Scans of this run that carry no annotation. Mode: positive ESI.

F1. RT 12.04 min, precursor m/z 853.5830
160.1473|49,
185.0728|47,
434.2390|61,
485.3513|44,
489.3848|52,
541.2891|52,
557.4301|47,
606.1121|59,
632.1285|44,
687.6189|47,
700.1982|47,
707.4012|64,
739.8173|140,
791.4608|52,
808.3942|59,
841.8531|44,
853.5861|999

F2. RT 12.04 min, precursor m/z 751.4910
59.0503|32,
133.0939|67,
226.1393|42,
268.1564|35,
325.8574|40,
359.8662|53,
371.2301|39,
389.1283|42,
419.2951|32,
423.2388|44,
445.1998|46,
490.8136|42,
550.1311|33,
559.1704|40,
653.3845|44,
664.1256|33,
671.7169|37,
687.9321|32,
718.2825|32,
733.3963|86,
751.4920|999

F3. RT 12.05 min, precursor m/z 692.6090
133.0830|117,
139.0123|108,
211.1130|112,
217.0831|126,
233.1524|94,
258.2113|122,
308.2626|94,
309.2766|999,
309.2902|570,
310.2554|131,
310.2812|108,
335.2964|112,
357.1824|89,
394.8155|112,
439.0982|98,
453.2005|98,
478.3557|136,
480.9187|98,
505.3524|141,
517.3646|112,
532.4863|117,
578.0105|94,
590.3789|94,
602.3445|94,
602.4497|126,
619.4117|94,
620.7546|112,
692.6143|717

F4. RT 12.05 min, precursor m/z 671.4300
97.0640|404,
140.0780|346,
177.1108|384,
189.1102|346,
231.1044|461,
235.1608|365,
259.1557|404,
276.9632|576,
284.1710|365,
285.2249|422,
326.9227|422,
335.8784|384,
387.2555|422,
395.2285|519,
449.4916|365,
451.2441|461,
461.2122|999,
526.8162|384,
547.0593|365,
565.3256|461,
568.9186|384,
573.5084|480,
583.2891|384,
590.4462|615,
615.1498|711,
625.4349|384,
631.3092|461,
636.2695|500

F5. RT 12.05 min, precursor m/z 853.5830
133.0933|468,
201.1736|999,
351.2946|341,
354.3019|278,
383.3018|227,
437.2104|316,
504.3532|253,
533.3387|227,
555.3655|379,
567.1131|278,
582.3127|594,
583.3076|392,
585.2247|531,
592.9304|304,
633.2512|253,
769.4486|253,
817.5870|493,
836.5535|253,
844.4515|227

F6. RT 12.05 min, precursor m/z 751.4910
139.9182|40,
179.1107|55,
237.0093|32,
248.8210|30,
291.1924|35,
311.9573|44,
313.1500|34,
449.2413|72,
484.2810|52,
515.2097|30,
527.3017|30,
572.5083|57,
575.8605|30,
606.9128|40,
634.3639|34,
650.6857|32,
656.5125|34,
670.4821|77,
751.4993|999

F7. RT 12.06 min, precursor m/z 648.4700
103.0651|357,
149.0943|357,
173.1750|606,
193.1474|321,
208.9867|321,
232.9853|339,
237.1564|518,
323.2512|339,
368.7256|357,
370.3165|375,
377.0640|375,
383.0469|375,
403.4755|553,
423.0902|357,
423.8156|357,
436.4801|999,
439.1399|464,
450.3335|339,
473.3806|785,
485.8387|803,
520.0242|410,
583.4040|464,
600.2833|339,
602.5258|500,
609.2553|393,
613.4128|339,
622.0723|553,
627.4804|553

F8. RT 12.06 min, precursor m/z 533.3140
116.0869|644,
133.0840|489,
216.0995|400,
222.1075|444,
231.1697|444,
247.1026|466,
259.0941|600,
277.2209|555,
291.0708|444,
305.1418|422,
348.1525|444,
415.3662|999,
419.2738|555,
434.4823|533,
449.2196|466,
465.3071|533,
474.0501|466,
485.3712|533,
487.3138|644,
493.3380|444,
498.3459|444,
515.3520|400,
524.3246|444

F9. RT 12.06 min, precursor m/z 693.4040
139.9201|916,
179.1054|400,
181.1048|300,
245.1481|433,
307.1560|350,
309.2860|932,
315.1061|466,
386.1377|300,
386.1715|400,
394.2234|333,
397.3614|566,
452.2102|999,
491.6569|400,
539.3725|333,
598.2722|466,
607.0077|383,
631.3788|366,
635.2753|433,
640.4490|366,
640.5312|383,
653.9653|350,
655.3699|333,
675.9130|932,
676.5483|366,
676.6090|466,
685.3364|333,
685.9388|350,
691.4777|550

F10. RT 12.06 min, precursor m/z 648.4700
88.0256|152,
140.0688|183,
155.0773|137,
236.1636|168,
250.1894|152,
261.1489|206,
280.0952|160,
301.8945|152,
302.6783|206,
318.1499|160,
359.0169|259,
374.7353|160,
378.8818|145,
418.0078|152,
424.3312|152,
447.5461|229,
448.2779|160,
466.2651|152,
473.2783|152,
495.3405|206,
554.3837|183,
560.1309|168,
563.2639|213,
571.4092|160,
591.6824|754,
593.3009|160,
630.3776|259,
648.4684|999

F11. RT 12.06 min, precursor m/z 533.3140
69.0467|387,
89.0619|877,
97.1042|571,
122.0641|550,
138.1283|367,
155.0714|469,
194.1054|408,
211.0797|999,
241.1618|530,
303.2334|510,
304.1275|428,
323.1410|387,
327.1705|408,
335.1716|510,
349.0804|428,
361.2346|408,
369.3145|571,
370.3138|448,
401.2842|571,
447.2581|489,
470.3865|367,
476.1310|530,
480.2800|632,
493.2048|367,
493.3297|571,
495.3168|428,
517.3232|489,
524.2177|408

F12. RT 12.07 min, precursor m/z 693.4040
115.0725|382,
130.0832|294,
140.0846|426,
241.9342|529,
309.2810|999,
310.2929|676,
311.2879|573,
350.8748|294,
373.2385|308,
385.1135|294,
415.3641|573,
449.9743|426,
482.4665|397,
484.3190|588,
498.9184|294,
525.3625|500,
562.2775|397,
594.2894|426,
619.4680|308,
626.3606|470,
638.5793|294,
652.3802|353,
653.3755|323,
665.0998|882,
665.3323|294,
675.3957|294,
679.4681|485,
693.4139|718

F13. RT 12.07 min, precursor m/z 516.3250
91.0590|644,
115.1133|356,
130.1584|322,
173.0769|322,
183.1052|339,
203.1694|305,
205.1562|779,
221.0891|796,
238.0498|322,
243.2030|305,
249.1779|660,
250.1092|491,
269.2364|339,
285.1316|389,
290.9493|305,
295.1613|491,
307.1309|305,
319.1813|796,
321.1286|322,
390.2024|441,
390.2137|339,
404.2141|339,
447.2718|999,
448.2864|322,
473.3495|880,
475.2983|305,
498.3891|305,
499.4508|440

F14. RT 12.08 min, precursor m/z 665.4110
113.0585|259,
113.0662|401,
115.0690|447,
173.1275|999,
175.1395|506,
189.1237|282,
225.1836|470,
260.2009|294,
283.2617|259,
368.1407|388,
375.1209|306,
384.1718|282,
386.2272|705,
437.3228|329,
441.2669|282,
461.9843|470,
519.4364|270,
558.7550|553,
563.9545|270,
578.8884|353,
587.3787|317,
595.9243|458,
601.4740|294,
622.0427|341,
624.4036|729,
647.3923|317,
647.4747|411,
647.9740|553

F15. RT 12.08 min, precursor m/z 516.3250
109.0682|494,
125.1004|733,
151.1419|299,
165.1290|299,
177.1612|299,
227.1042|299,
227.1176|329,
229.1656|463,
229.2450|299,
247.0595|999,
254.8846|329,
257.0710|299,
269.2535|359,
270.2608|838,
307.1226|479,
317.1495|314,
319.1576|583,
346.7854|314,
350.1853|359,
362.1704|359,
363.1515|329,
395.2558|344,
418.2469|404,
447.2792|658,
448.2735|613,
457.3510|314,
472.3224|329,
498.3184|329

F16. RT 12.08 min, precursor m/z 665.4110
115.0822|999,
173.1261|604,
205.1016|395,
223.0658|770,
233.1727|374,
270.1961|416,
283.2682|437,
345.2505|729,
347.2365|374,
351.2029|853,
365.3401|583,
368.3232|416,
409.1785|520,
409.1929|437,
437.4349|437,
475.1072|500,
504.2845|604,
516.8037|562,
524.4781|604,
532.8658|687,
594.3615|479,
620.3713|562,
623.1884|749,
648.2883|458

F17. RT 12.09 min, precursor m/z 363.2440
91.0231|337,
121.1058|512,
123.1226|651,
140.1425|362,
147.1173|375,
149.0294|412,
149.1373|412,
150.0509|362,
158.9713|337,
159.1124|574,
163.0584|862,
163.1496|562,
177.1604|300,
189.1670|300,
217.1973|400,
220.1334|450,
235.0196|325,
240.8567|362,
247.1654|999,
273.0816|375,
282.2907|325,
313.8057|312,
317.2061|387,
329.3242|312,
335.2699|362,
343.2466|500,
346.2719|762,
349.2568|337

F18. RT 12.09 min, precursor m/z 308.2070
93.0732|853,
98.9803|512,
107.9669|487,
137.0522|536,
155.0909|439,
157.1035|463,
177.1589|512,
185.1285|731,
195.1191|512,
208.1048|609,
210.1295|804,
221.1156|975,
223.1066|585,
223.1336|439,
226.0965|634,
238.1694|999,
239.1475|512,
252.1757|439,
265.1883|658,
272.1085|512,
279.1614|536,
280.1864|634

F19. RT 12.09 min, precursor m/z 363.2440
90.9839|566,
107.0852|310,
147.1086|342,
149.0456|256,
149.1346|299,
158.1173|288,
163.0543|416,
164.1294|320,
164.1576|384,
173.1292|336,
173.1392|999,
175.1482|299,
177.1326|278,
178.1688|246,
201.1699|256,
231.2032|235,
233.1175|288,
238.0590|352,
249.0441|256,
272.1722|235,
305.2473|256,
314.3059|459,
319.1598|299,
321.0892|310,
323.1220|331,
345.1619|246,
345.1904|854,
346.2586|224

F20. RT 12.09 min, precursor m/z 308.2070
69.0688|190,
80.9804|306,
98.9918|199,
112.9902|157,
121.1066|215,
123.1216|447,
135.0532|248,
159.1205|273,
164.0642|331,
166.1595|265,
172.0777|199,
175.1463|199,
182.1057|174,
186.1272|182,
196.1265|190,
210.1230|331,
212.1466|273,
222.1406|356,
224.1367|166,
225.0955|232,
235.1452|166,
237.1510|166,
250.1581|199,
265.1867|199,
279.1921|157,
293.2045|174,
294.0952|190,
308.2041|999

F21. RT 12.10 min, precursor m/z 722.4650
113.0937|16,
310.3127|27,
321.2430|21,
328.1647|17,
347.9594|20,
389.1603|29,
398.8979|30,
417.0703|21,
455.4395|25,
520.9207|30,
532.8499|32,
533.3124|49,
559.8965|22,
563.3896|24,
576.3511|16,
619.3890|16,
650.4490|17,
652.3906|16,
652.4044|31,
672.3839|18,
676.4304|25,
688.2534|16,
694.4278|16,
695.4687|25,
705.5176|17,
717.7467|18,
718.0264|21,
722.4755|999

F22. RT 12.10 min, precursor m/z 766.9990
84.0982|35,
114.0212|17,
240.0999|17,
244.0417|16,
297.2777|37,
307.0631|30,
314.1615|23,
353.0589|18,
356.2533|20,
367.2892|30,
385.1573|16,
387.2380|18,
452.2340|20,
457.2823|16,
482.7331|19,
489.7704|18,
553.7792|17,
566.8984|18,
585.5819|22,
589.8805|24,
615.0404|18,
635.8859|17,
641.6000|17,
675.1283|21,
677.2266|28,
691.3942|21,
728.9425|20,
767.0040|999

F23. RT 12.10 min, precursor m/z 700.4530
133.0909|43,
157.1223|18,
191.1312|27,
208.9625|24,
232.9062|35,
255.2133|29,
265.1164|27,
277.1396|32,
289.1454|19,
317.7089|26,
363.1503|29,
376.2103|24,
389.7271|20,
421.1149|27,
429.2575|18,
501.2892|18,
502.2133|22,
543.3591|53,
544.3301|23,
576.7036|19,
590.6807|40,
618.9764|24,
627.9675|20,
628.1693|24,
654.4446|20,
667.8846|26,
675.5510|23,
700.4611|999

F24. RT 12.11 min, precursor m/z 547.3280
95.0900|219,
115.0804|646,
127.1093|231,
146.9821|292,
147.1193|244,
207.0631|244,
216.0694|219,
234.9428|292,
249.1440|305,
287.0861|256,
289.0231|634,
290.0246|244,
299.0891|231,
391.1338|305,
442.2927|280,
447.3159|268,
459.3482|280,
461.3280|292,
463.2886|256,
488.9172|305,
493.2531|317,
499.8508|305,
506.1180|268,
507.3086|244,
518.3369|256,
518.8376|292,
530.8483|256,
531.6830|999

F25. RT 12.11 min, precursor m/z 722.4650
108.0848|250,
117.0878|204,
133.0818|272,
160.1096|204,
161.0686|295,
218.0991|204,
269.1696|227,
270.1304|227,
281.1864|238,
293.1169|204,
317.1338|238,
335.2252|272,
439.1719|284,
473.1001|216,
507.3557|238,
528.3182|227,
559.3300|227,
576.6948|227,
581.2945|227,
595.4008|227,
615.0809|999,
626.3719|238,
640.9213|216,
666.3147|272,
688.9464|340,
694.4599|272,
709.9629|238,
713.1096|340

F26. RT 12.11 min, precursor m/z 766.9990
115.0732|28,
246.1152|23,
267.1808|36,
374.3040|30,
385.2463|31,
444.8843|42,
452.2556|30,
453.1091|23,
513.0787|23,
519.2316|27,
544.9525|23,
597.6793|39,
643.2797|24,
685.8182|28,
686.9673|26,
704.0093|48,
705.9208|39,
724.4718|35,
724.9598|60,
740.4485|27,
750.4316|36,
758.3569|24,
758.8618|23,
760.9841|27,
767.0081|999

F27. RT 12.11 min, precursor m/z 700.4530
89.0600|26,
117.0866|26,
117.0946|32,
133.0950|80,
146.1110|32,
157.0830|32,
203.1443|29,
220.1900|25,
226.9518|53,
245.1328|27,
247.0962|26,
262.1252|26,
287.1630|141,
354.2188|39,
365.1337|27,
373.1685|26,
398.7740|25,
419.8270|40,
474.7437|32,
539.4624|38,
548.3289|29,
602.1612|27,
627.9195|27,
656.4442|27,
672.9576|36,
682.1671|29,
682.4802|29,
700.4602|999

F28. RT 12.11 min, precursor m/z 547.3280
74.0949|406,
100.0709|355,
132.0694|440,
148.0856|406,
176.0269|305,
199.1143|406,
218.1133|305,
231.2070|339,
256.1683|965,
261.9689|339,
262.1239|440,
268.1954|491,
303.9647|305,
312.2028|305,
370.4439|305,
386.2660|339,
392.3071|508,
401.1845|474,
431.3647|660,
445.3441|999,
464.9561|322,
486.4501|322,
497.8858|423,
506.3431|373,
507.3206|796,
512.3745|305,
518.3381|694,
537.6629|491

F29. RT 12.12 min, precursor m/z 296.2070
95.0847|377,
103.0554|377,
116.0743|546,
128.0366|415,
134.0700|471,
159.0749|509,
160.1109|415,
167.0884|471,
172.0851|358,
172.1071|377,
179.0913|396,
186.1248|471,
210.1299|754,
213.1162|622,
213.9473|415,
214.1719|396,
225.1435|452,
227.1051|999,
239.1237|377,
240.1695|396,
248.0790|490,
253.1835|377,
255.1236|490,
255.1759|377,
267.1977|452,
278.2539|490,
279.0263|377,
296.2026|735

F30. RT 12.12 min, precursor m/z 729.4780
155.1096|20,
175.1364|17,
243.0881|14,
272.2290|14,
377.0489|20,
399.1920|14,
430.2542|17,
505.4420|14,
530.2957|19,
539.7081|14,
548.9833|18,
551.4902|18,
562.3377|20,
569.4040|20,
618.1496|16,
644.3997|14,
648.5186|20,
671.3632|28,
671.4216|15,
673.3599|14,
691.5315|16,
707.4481|14,
716.3190|21,
729.4863|999

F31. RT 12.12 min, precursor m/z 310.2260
77.0425|359,
80.9529|369,
88.0841|326,
97.1098|630,
111.0493|315,
121.1065|380,
128.1149|999,
145.0993|359,
148.1158|293,
158.1574|239,
159.1265|348,
170.1959|424,
183.0945|261,
184.1129|261,
184.1210|282,
198.1348|434,
213.1469|391,
223.1519|261,
238.1595|250,
241.0775|282,
252.1704|250,
252.9726|315,
253.1779|261,
266.2067|315,
269.1535|250,
282.2287|261,
291.0784|293,
310.2235|489

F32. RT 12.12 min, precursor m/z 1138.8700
101.0934|44,
115.0774|30,
115.0826|39,
117.0800|42,
117.0891|99,
175.1268|30,
291.2225|122,
292.2162|30,
330.2318|34,
349.2511|35,
407.3033|57,
447.3324|30,
523.2438|39,
636.3832|35,
640.4644|57,
697.4940|35,
730.4868|57,
871.6280|30,
896.0887|34,
925.3215|37,
925.6360|35,
1038.7194|39,
1121.8330|42,
1122.8572|34,
1138.8539|999

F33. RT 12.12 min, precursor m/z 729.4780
189.0830|396,
254.9438|327,
270.1069|345,
325.0907|465,
325.8472|448,
356.2892|482,
397.2480|345,
404.3286|534,
475.7172|345,
521.8193|430,
565.3261|569,
573.2647|327,
573.4357|396,
606.7071|448,
615.3890|414,
631.4246|414,
656.8653|448,
665.4019|327,
665.7555|362,
670.9872|448,
672.4304|637,
678.1235|362,
683.4178|448,
695.4457|362,
695.4636|327,
700.4607|414,
700.9786|999,
727.2427|430

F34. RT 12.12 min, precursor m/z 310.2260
67.0571|566,
85.1053|275,
95.0421|321,
105.0685|275,
107.0879|352,
109.0985|337,
121.0990|597,
135.1163|306,
135.1321|964,
152.1042|306,
163.1486|291,
175.1476|444,
181.0451|321,
185.1248|275,
197.1469|275,
201.0894|551,
207.1023|444,
210.1142|275,
252.0865|489,
252.1009|321,
252.1735|275,
253.1871|321,
266.1787|291,
282.0911|382,
293.1770|995,
294.2225|291,
310.2269|999

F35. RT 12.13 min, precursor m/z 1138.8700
117.0858|999,
123.1283|586,
175.1341|327,
233.1853|448,
291.2168|620,
393.1804|568,
465.3354|741,
625.4066|500,
635.2272|396,
640.4834|413,
694.4562|396,
761.1943|431,
778.0226|327,
795.4929|878,
1117.5118|345,
1122.8617|310

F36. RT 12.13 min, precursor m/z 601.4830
101.1011|55,
134.0865|40,
157.1004|44,
165.0838|40,
190.1018|40,
217.1464|42,
264.1768|310,
265.0966|44,
282.2188|44,
290.2522|44,
335.2197|42,
351.8382|51,
357.2251|42,
375.2557|60,
420.2131|47,
432.2571|84,
438.1243|51,
443.0913|49,
443.2537|51,
462.2909|42,
487.8602|44,
516.2303|47,
520.3160|53,
527.3259|44,
542.4852|55,
583.2208|47,
597.5502|66,
601.4877|999

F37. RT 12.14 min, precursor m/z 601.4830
95.0883|121,
133.0901|85,
149.0556|129,
177.1235|97,
177.1544|93,
199.1293|113,
246.1366|145,
264.1677|999,
281.1855|189,
295.1735|177,
301.1023|93,
321.1552|121,
331.2388|89,
331.7151|85,
332.1959|81,
373.2320|93,
385.2951|125,
387.2207|81,
389.2093|101,
389.2509|133,
403.2690|133,
444.2754|109,
485.3335|117,
487.0258|97,
491.2441|105,
541.4606|101,
542.2733|117,
555.3340|85

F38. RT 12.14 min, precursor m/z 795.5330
127.1104|317,
227.0756|380,
287.0957|317,
300.9638|317,
358.7276|428,
361.2203|650,
376.2044|603,
452.0874|555,
461.9744|428,
475.9991|317,
491.2748|317,
534.3298|840,
583.8847|301,
612.0731|380,
612.9010|301,
624.4139|412,
627.0298|476,
653.3620|349,
669.1575|999,
680.3739|301,
693.4608|380,
728.3564|317,
730.3893|333,
739.2654|301,
768.4701|365,
777.2048|365,
778.0024|523,
778.5590|301

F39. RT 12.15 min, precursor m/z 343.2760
63.0013|500,
69.0656|832,
69.0722|452,
95.0585|523,
95.0827|452,
107.9694|523,
111.0540|666,
116.0470|690,
122.0597|571,
123.1137|452,
127.9789|571,
135.9872|476,
147.0540|571,
154.9785|785,
156.0922|452,
163.1111|428,
173.1388|452,
175.0579|666,
192.1478|642,
198.9209|476,
203.0508|428,
203.1422|428,
216.1807|500,
245.1975|571,
302.0758|500,
302.2563|571,
329.1288|832,
343.2718|999

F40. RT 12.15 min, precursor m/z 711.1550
115.0827|78,
187.0401|44,
191.0101|37,
245.1594|59,
247.1622|40,
270.8130|30,
277.0243|35,
288.1722|32,
316.8666|30,
327.1400|35,
327.2029|39,
339.6847|35,
353.9233|42,
361.0662|30,
373.8042|67,
384.9761|57,
405.0842|74,
431.2352|30,
433.3361|56,
632.4005|34,
642.2891|32,
651.9213|49,
678.4745|37,
689.8937|30,
711.1558|999

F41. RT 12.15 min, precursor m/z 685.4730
113.0678|328,
116.0764|143,
117.0893|164,
164.9134|171,
173.1191|314,
199.1641|171,
279.1914|143,
303.1592|157,
383.2463|143,
390.2906|171,
414.2842|150,
419.0824|250,
420.2328|221,
459.2965|143,
481.2477|136,
486.2203|164,
526.2576|136,
529.0030|143,
552.3947|235,
573.4644|228,
583.3705|143,
592.1029|143,
644.9841|143,
647.4539|143,
651.4207|378,
671.3897|143,
671.7443|999,
685.4645|350

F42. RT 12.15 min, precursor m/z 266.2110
69.0671|54,
95.0879|256,
98.0626|77,
98.9845|999,
105.0699|83,
107.0491|51,
107.0893|74,
121.0347|51,
139.1087|65,
155.0872|57,
164.9349|51,
167.0975|77,
177.0636|51,
183.0341|57,
207.0352|51,
208.1121|51,
222.1222|54,
224.1346|57,
224.1453|54,
224.2415|63,
225.1245|51,
225.1965|88,
226.1628|68,
235.1295|60,
236.1376|60,
252.1372|68

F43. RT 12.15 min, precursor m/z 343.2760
83.0874|470,
96.9599|253,
97.1026|325,
116.0516|999,
125.1000|337,
133.0707|578,
135.0433|289,
147.0733|265,
165.0945|265,
175.0644|265,
175.1218|313,
187.1509|241,
189.1563|590,
190.0802|325,
198.1175|241,
201.0930|325,
201.1157|313,
209.1178|229,
217.0903|241,
218.1515|241,
219.0217|277,
219.1529|229,
247.1421|277,
277.1117|253,
302.0786|301,
324.9825|253,
339.1511|445,
343.2716|493

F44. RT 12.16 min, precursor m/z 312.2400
55.0544|357,
95.0853|375,
116.1098|482,
125.0150|321,
139.9909|321,
148.0718|357,
171.1081|446,
172.0757|571,
181.1072|500,
184.1077|357,
184.1143|357,
185.1166|999,
198.1238|339,
200.1391|375,
208.9721|428,
210.1115|446,
227.1178|767,
229.0818|357,
239.1149|410,
240.1009|375,
240.1706|535,
241.0826|517,
243.1109|606,
245.1325|589,
271.1695|357,
277.1515|339,
283.1412|517,
312.2435|500

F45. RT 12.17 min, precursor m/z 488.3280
77.0311|247,
95.0488|228,
137.0619|267,
166.0847|237,
201.1639|336,
209.0798|307,
244.9853|297,
287.1620|336,
361.1387|267,
373.9648|178,
405.3009|564,
409.2481|218,
448.2140|999,
448.3304|506,
448.9702|198,
449.2701|188,
467.2917|623

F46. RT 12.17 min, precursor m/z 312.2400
73.0241|83,
83.0912|152,
88.0752|73,
107.0890|114,
109.0635|69,
109.1002|100,
111.1168|80,
121.1117|114,
123.0694|69,
137.1387|69,
166.0646|111,
166.9946|114,
171.1015|80,
185.1276|73,
186.1227|83,
187.1091|204,
194.8915|69,
202.1325|90,
212.1154|76,
229.1273|163,
256.2040|76,
256.2663|999,
257.1723|73,
257.2614|94,
257.2741|81,
270.2200|76,
283.1430|83,
295.2094|90

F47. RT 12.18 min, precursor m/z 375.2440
81.0747|417,
92.0453|303,
97.1015|329,
150.1442|303,
161.0399|607,
163.0721|733,
163.1495|303,
167.1204|341,
177.0776|797,
183.1130|417,
189.0738|797,
193.1334|733,
199.1342|392,
203.0828|999,
203.1878|594,
205.1032|518,
217.1023|771,
219.1821|430,
231.0612|316,
235.0872|417,
259.1124|405,
259.1479|328,
294.1417|354,
297.2556|341,
325.2968|430,
357.2623|810,
360.2723|329,
375.2496|417

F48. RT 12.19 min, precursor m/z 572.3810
83.0870|250,
115.0751|310,
117.0919|515,
133.0875|469,
157.1012|288,
166.0910|242,
175.1249|303,
191.1274|182,
205.1691|227,
211.1108|220,
260.9713|220,
342.2019|272,
371.6760|204,
377.2057|220,
389.2574|999,
391.2472|182,
429.2807|212,
447.2886|197,
457.3004|227,
466.2901|212,
485.2169|182,
505.3308|312,
514.3090|204,
537.1822|280,
561.3777|517,
563.3809|333,
566.9017|182,
572.3769|325

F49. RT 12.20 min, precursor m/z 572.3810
80.9476|211,
81.0759|664,
101.0976|211,
115.0770|221,
117.0949|600,
119.0912|292,
162.0239|322,
175.1294|352,
233.1633|288,
233.1765|999,
273.1847|251,
287.1342|322,
291.2195|332,
301.1608|241,
313.0926|241,
366.2253|251,
372.2454|231,
389.2389|412,
398.0580|231,
419.2424|473,
421.2590|422,
441.8810|272,
447.2923|774,
476.2681|241,
481.3210|241,
485.2640|221,
541.2252|262,
557.0405|272

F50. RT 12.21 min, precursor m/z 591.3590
118.0956|999,
203.0311|626,
204.1043|358,
242.0111|268,
245.1168|268,
261.9861|313,
301.0837|447,
355.2092|298,
370.7253|298,
379.1945|388,
391.0286|343,
417.9361|328,
447.3008|268,
491.5411|492,
528.3869|373,
542.9422|343,
545.3378|447,
562.3514|432,
562.3660|745,
570.0705|418,
573.8424|298,
574.4603|492,
581.7146|268

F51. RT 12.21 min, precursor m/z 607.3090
299.1602|32,
327.1422|999,
328.1439|172,
354.7748|40

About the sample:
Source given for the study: cover crops
Preparation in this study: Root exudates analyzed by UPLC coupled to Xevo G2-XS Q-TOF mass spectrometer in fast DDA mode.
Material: root exudate
Project: CoverCrop RootExudates LCMS/MS DDA
